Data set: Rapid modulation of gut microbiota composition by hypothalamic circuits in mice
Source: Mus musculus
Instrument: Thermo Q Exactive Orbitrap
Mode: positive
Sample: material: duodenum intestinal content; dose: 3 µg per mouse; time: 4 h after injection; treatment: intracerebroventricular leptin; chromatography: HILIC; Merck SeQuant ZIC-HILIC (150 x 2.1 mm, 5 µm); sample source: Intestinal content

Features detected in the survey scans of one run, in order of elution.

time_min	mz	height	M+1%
7.17	130.159	1.7e6	9
7.17	144.102	1.2e6	-
7.17	60.045	1.0e6	3
7.17	146.092	8.4e5	-
7.17	558.234	7.2e5	-
7.17	99.080	5.4e5	-
7.17	549.320	5.2e5	-
7.17	233.152	4.2e5	-
7.17	173.092	3.2e5	-
7.17	85.028	2.7e5	-
7.17	499.251	2.6e5	-
7.17	386.203	2.5e5	-
7.17	288.155	2.0e5	-
7.17	195.123	1.6e5	-
7.17	489.307	1.4e5	-
7.17	84.044	1.2e5	-
7.17	287.196	1.2e5	-
7.17	150.058	1.1e5	-
7.17	246.183	8.9e4	-
7.17	67.029	7.3e4	-
7.17	228.196	6.9e4	-
7.17	106.052	6.8e4	-
7.17	185.128	6.5e4	-
7.17	256.175	6.5e4	-
7.17	93.045	6.5e4	-
7.17	160.097	5.5e4	-
7.17	117.074	5.2e4	-
7.17	197.001	4.9e4	-
7.17	68.050	4.5e4	-
7.22	70.065	1.5e6	-
7.22	210.149	1.4e6	-
7.22	376.225	1.2e6	19
7.22	629.271	1.0e6	-
7.22	186.149	3.9e5	-
7.22	165.102	3.7e5	-
7.22	429.307	3.7e5	29
7.22	356.206	2.4e5	-
7.22	125.071	1.2e5	-
7.22	142.086	1.0e5	-
7.22	554.390	7.8e4	-
7.22	111.020	6.9e4	-
7.22	112.112	6.6e4	-
7.22	170.118	6.0e4	-
7.22	390.284	5.3e4	-
7.22	155.118	4.7e4	-
7.22	89.071	4.0e4	-
7.28	148.043	1.5e6	8
7.28	102.066	1.5e6	-
7.28	441.307	1.4e6	23
7.28	84.057	1.4e6	-
7.28	162.058	1.1e6	-
7.28	812.543	9.6e5	-
7.28	836.543	8.9e5	45
7.28	350.101	7.5e5	-
7.28	332.243	4.6e5	-
7.28	428.214	4.0e5	-
7.28	168.138	3.7e5	-
7.28	130.050	3.3e5	-
7.28	356.352	3.2e5	27
7.28	515.282	2.7e5	-
7.28	224.095	2.4e5	-
7.28	369.351	2.1e5	-
7.28	402.285	1.5e5	-
7.28	152.065	1.2e5	-
7.28	115.050	1.1e5	-
7.28	194.092	8.5e4	-
7.28	199.180	8.0e4	-
7.28	132.066	7.0e4	-
7.28	114.055	6.9e4	-
7.28	224.128	5.9e4	-
7.28	95.057	5.0e4	-
7.33	497.133	1.0e6	20
7.33	83.080	5.0e5	-
7.33	247.165	5.0e5	-
7.33	514.160	4.4e5	-
7.33	230.138	3.5e5	-
7.33	158.096	3.0e5	-
7.33	400.219	2.8e5	-
7.33	113.034	2.0e5	-
7.33	288.191	1.8e5	-
7.33	129.102	1.6e5	-
7.33	354.336	1.6e5	-
7.33	62.043	1.2e5	-
7.33	83.070	1.1e5	-
7.33	140.070	1.1e5	-
7.33	170.092	9.9e4	-
7.33	106.052	9.5e4	-
7.33	83.075	7.6e4	-
7.33	195.088	7.5e4	-
7.33	182.154	7.4e4	-
7.33	357.176	7.0e4	-
7.33	136.112	5.0e4	-
7.33	190.144	4.8e4	-
7.33	267.171	4.5e4	-
7.39	138.043	1.4e6	-
7.39	270.085	9.0e5	-
7.39	475.291	5.2e5	-
7.39	263.139	9.2e4	-
7.39	220.100	6.4e4	-
7.44	118.123	1.2e6	-
7.44	264.126	8.4e5	10
7.44	112.050	5.8e5	-
7.44	106.067	5.7e5	-
7.44	235.111	5.2e5	-
7.44	505.193	4.7e5	-
7.44	210.112	4.0e5	-
7.44	174.149	3.4e5	-
7.44	410.209	2.0e5	-
7.44	528.375	2.0e5	-
7.44	329.181	1.9e5	-
7.44	760.511	9.0e4	-
7.44	153.102	6.8e4	-
7.49	204.087	1.5e6	-
7.49	186.076	3.8e5	-
7.49	170.081	2.5e5	-
7.49	144.066	2.3e5	-
7.49	126.055	1.8e5	-
7.49	461.278	1.7e5	-
7.49	138.055	1.7e5	-
7.49	266.139	1.0e5	-
7.49	96.081	8.3e4	-
7.49	89.115	6.1e4	-
7.49	169.133	5.5e4	-
7.49	80.037	4.2e4	-
7.55	152.071	6.7e5	-
7.55	151.087	6.2e5	-
7.55	215.139	2.6e5	-
7.55	81.042	9.9e4	-
7.55	315.166	7.8e4	-
7.60	526.293	1.7e6	-
7.60	279.079	9.0e5	12
7.60	331.242	6.1e5	-
7.60	144.080	3.7e5	-
7.60	171.149	3.1e5	-
7.60	532.294	2.3e5	-
7.60	128.082	2.2e5	-
7.60	148.097	2.0e5	-
7.60	270.133	1.9e5	-
7.60	168.065	1.6e5	-
7.60	387.260	1.3e5	-
7.60	558.385	1.2e5	-
7.60	182.081	1.0e5	-
7.60	157.097	7.4e4	-
7.60	212.149	7.2e4	-
7.60	92.037	6.2e4	-
7.60	115.063	5.8e4	-
7.66	86.096	1.4e6	-
7.66	362.209	1.3e6	18
7.66	221.095	5.7e5	-
7.66	73.076	4.7e5	-
7.66	202.144	3.0e5	-
7.66	342.191	2.7e5	-
7.66	330.191	2.0e5	-
7.66	214.144	1.6e5	-
7.66	85.067	1.5e5	-
7.66	200.128	8.3e4	-
7.66	122.060	5.5e4	-
7.71	318.181	1.7e6	-
7.71	415.291	1.6e6	43
7.71	304.211	9.7e5	-
7.71	60.045	7.6e5	-
7.71	79.029	5.6e5	-
7.71	218.128	5.0e5	-
7.71	88.039	4.9e5	-
7.71	218.149	3.7e5	-
7.71	60.081	3.2e5	-
7.71	514.360	2.9e5	-
7.71	219.136	2.8e5	-
7.71	304.102	1.9e5	-
7.71	124.076	1.7e5	-
7.71	160.097	1.6e5	-
7.71	128.071	1.3e5	-
7.71	110.060	1.1e5	-
7.71	184.985	6.3e4	-
7.71	159.124	5.7e4	-
7.71	168.123	5.6e4	-
7.77	144.102	1.6e6	-
7.77	376.223	1.3e6	16
7.77	72.081	8.2e5	-
7.77	350.207	5.3e5	-
7.77	348.194	4.8e5	-
7.77	445.247	2.8e5	-
7.77	102.055	2.8e5	-
7.77	86.060	2.7e5	-
7.77	459.317	2.2e5	-
7.77	510.355	2.2e5	-
7.77	439.290	2.2e5	-
7.77	159.065	2.0e5	-
7.77	187.108	1.7e5	-
7.77	288.180	1.4e5	-
7.77	486.328	1.3e5	-
7.77	131.533	1.1e5	-
7.77	103.955	1.1e5	-
7.77	124.100	8.3e4	-
7.77	162.076	8.3e4	-
7.77	310.176	8.0e4	-
7.77	111.092	6.8e4	-
7.77	81.025	6.2e4	-
7.82	118.086	1.6e6	-
7.82	468.308	9.7e5	-
7.82	297.126	8.9e5	-
7.82	413.275	7.2e5	-
7.82	70.065	4.9e5	-
7.82	222.097	3.3e5	-
7.82	447.262	2.6e5	-
7.82	141.102	1.7e5	-
7.82	505.300	1.5e5	-
7.82	143.082	1.2e5	-
7.82	526.359	1.2e5	-
7.82	146.081	1.1e5	-
7.82	126.066	9.9e4	-
7.82	459.263	8.5e4	-
7.82	124.087	7.9e4	-
7.82	117.066	6.3e4	-
7.82	131.092	6.2e4	-
7.82	282.279	4.8e4	-
7.82	105.074	4.7e4	-
7.87	160.124	1.6e6	-
7.87	146.117	1.6e6	-
7.87	160.188	1.2e6	-
7.87	233.149	9.2e5	-
7.87	394.180	7.1e5	-
7.87	435.260	7.0e5	-
7.87	496.375	6.9e5	-
7.87	230.152	3.6e5	-
7.87	352.165	3.5e5	-
7.87	449.275	3.2e5	-
7.87	130.109	3.1e5	-
7.87	360.194	2.5e5	-
7.87	495.295	2.4e5	-
7.87	274.176	2.2e5	-
7.87	500.344	1.6e5	-
7.87	115.087	1.4e5	-
7.87	102.128	1.2e5	-
7.87	89.507	1.2e5	-
7.87	209.092	1.2e5	-
7.87	130.533	1.1e5	-
7.87	498.328	9.9e4	-
7.87	82.053	9.7e4	-
7.87	179.064	9.1e4	-
7.87	153.066	7.9e4	-
7.87	81.064	6.0e4	-
7.87	80.037	5.5e4	-
7.87	436.283	5.4e4	-
7.87	107.060	4.8e4	-
7.93	88.076	1.5e6	5
7.93	314.207	1.1e6	-
7.93	401.275	1.1e6	-
7.93	182.985	1.0e6	-
7.93	206.045	9.5e5	-
7.93	110.020	9.1e5	-
7.93	204.123	6.1e5	-
7.93	141.113	5.4e5	-
7.93	101.060	5.3e5	-
7.93	343.295	5.2e5	-
7.93	94.053	5.0e5	-
7.93	64.016	4.7e5	-
7.93	546.329	3.8e5	-
7.93	445.301	3.0e5	-
7.93	120.081	2.9e5	-
7.93	104.107	2.4e5	-
7.93	201.123	1.3e5	-
7.93	110.522	1.3e5	-
7.93	69.045	1.3e5	-
7.93	111.055	1.3e5	-
7.93	145.133	1.2e5	-
7.93	290.196	1.2e5	-
7.93	123.085	1.1e5	-
7.93	113.071	1.1e5	-
7.93	145.108	1.1e5	-
7.93	227.175	1.1e5	-
7.93	197.001	9.4e4	-
7.93	137.065	7.8e4	-
7.93	83.071	7.4e4	-
7.93	141.066	7.1e4	-
7.93	83.072	6.8e4	-
7.98	265.154	1.8e6	-
7.98	316.175	1.5e6	-
7.98	82.048	8.3e5	-
7.98	122.027	5.0e5	-
7.98	185.128	4.4e5	-
7.98	138.091	3.5e5	-
7.98	105.042	3.2e5	-
7.98	433.246	2.5e5	-
7.98	194.117	2.1e5	-
7.98	79.990	2.0e5	-
7.98	82.042	1.5e5	-
7.98	127.087	1.4e5	-
7.98	150.058	1.3e5	-
7.98	487.312	1.3e5	-
7.98	344.227	1.1e5	-
7.98	112.076	1.0e5	-
7.98	108.057	1.0e5	-
7.98	140.082	9.0e4	-
7.98	109.522	8.3e4	-
7.98	120.102	6.6e4	-
7.98	134.081	6.3e4	-
8.03	102.091	1.7e6	-
8.03	104.071	1.0e6	-
8.03	334.179	4.7e5	-
8.03	83.081	4.6e5	-
8.03	512.344	4.5e5	-
8.03	793.591	2.5e5	-
8.03	155.081	2.1e5	-
8.03	353.324	2.0e5	-
8.03	224.011	1.6e5	-
8.03	472.312	1.5e5	-
8.03	139.086	1.2e5	-
8.03	226.118	1.0e5	-
8.03	432.280	8.8e4	-
8.03	67.029	7.6e4	-
8.03	140.070	5.1e4	-
8.09	304.175	1.2e6	-
8.09	794.604	5.0e5	-
8.09	838.628	4.1e5	61
8.09	473.297	3.2e5	-
8.09	149.046	5.3e4	-
8.15	796.584	9.6e5	57
8.15	413.275	7.2e5	-
8.15	346.233	6.5e5	-
8.20	387.260	1.7e6	21
8.20	217.154	9.0e5	-
8.20	263.139	9.0e5	-
8.20	768.552	4.1e5	-
8.20	526.313	4.0e5	-
8.20	83.066	1.3e5	-
8.26	399.260	7.8e5	22
8.31	772.584	1.2e6	52
8.31	167.083	9.6e5	-
8.31	800.614	4.5e5	-
8.31	629.386	4.0e5	-
8.31	152.107	1.3e5	-
8.31	184.065	1.0e5	-
8.37	116.107	7.4e5	-
8.37	374.228	5.5e5	-
8.37	443.286	1.6e5	-
8.42	336.191	8.0e5	-
8.42	76.076	4.0e5	-
8.42	290.160	3.2e5	-
8.48	307.222	1.5e6	-
8.48	288.191	1.3e6	-
8.48	104.099	1.3e6	-
8.48	263.138	1.2e6	12
8.48	442.265	7.0e5	-
8.48	429.270	6.9e5	-
8.48	326.207	4.8e5	-
8.48	530.297	4.1e5	-
8.53	84.081	1.7e6	-
8.53	359.228	1.4e6	-
8.53	209.092	9.0e5	-
8.53	425.275	2.9e5	-
8.53	61.029	1.8e5	-
8.58	373.244	1.5e6	14
8.58	74.096	9.7e5	-
8.58	104.117	9.0e5	-
8.58	110.020	8.7e5	-
8.58	70.065	2.1e5	-
8.58	92.002	2.0e5	-
8.64	144.982	1.4e6	-
8.64	159.113	1.2e6	-
8.64	90.055	1.0e6	-
8.64	182.985	8.9e5	-
8.64	104.097	7.5e5	-
8.64	385.244	7.3e5	-
8.64	146.980	6.4e5	-
8.64	240.102	4.9e5	-
8.64	360.212	4.8e5	-
8.64	417.270	2.0e5	-
8.69	118.086	1.5e6	-
8.69	61.040	1.1e6	-
8.69	811.667	1.1e6	-
8.69	470.297	1.1e6	-
8.69	88.112	8.0e5	-
8.69	320.163	5.0e5	-
8.69	445.265	4.1e5	-
8.69	393.212	3.9e5	-
8.69	444.281	2.6e5	-
8.69	161.136	2.6e5	-
8.74	403.254	1.8e6	-
8.74	706.587	1.6e6	-
8.74	731.605	1.6e6	44
8.74	318.202	1.4e6	-
8.74	300.191	9.3e5	16
8.74	173.128	9.1e5	-
8.74	83.058	7.6e5	-
8.74	132.111	7.4e5	-
8.74	302.149	7.1e5	-
8.74	141.123	3.9e5	-
8.74	500.308	2.8e5	-
8.74	399.296	1.8e5	-
8.74	131.118	1.5e5	-
8.74	205.119	1.4e5	-
8.74	392.184	1.3e5	-
8.74	83.053	1.0e5	-
8.80	701.558	1.6e6	-
8.80	161.092	9.6e5	-
8.80	150.077	6.3e5	-
8.80	235.111	5.7e5	-
8.80	717.589	5.5e5	-
8.80	415.254	5.2e5	-
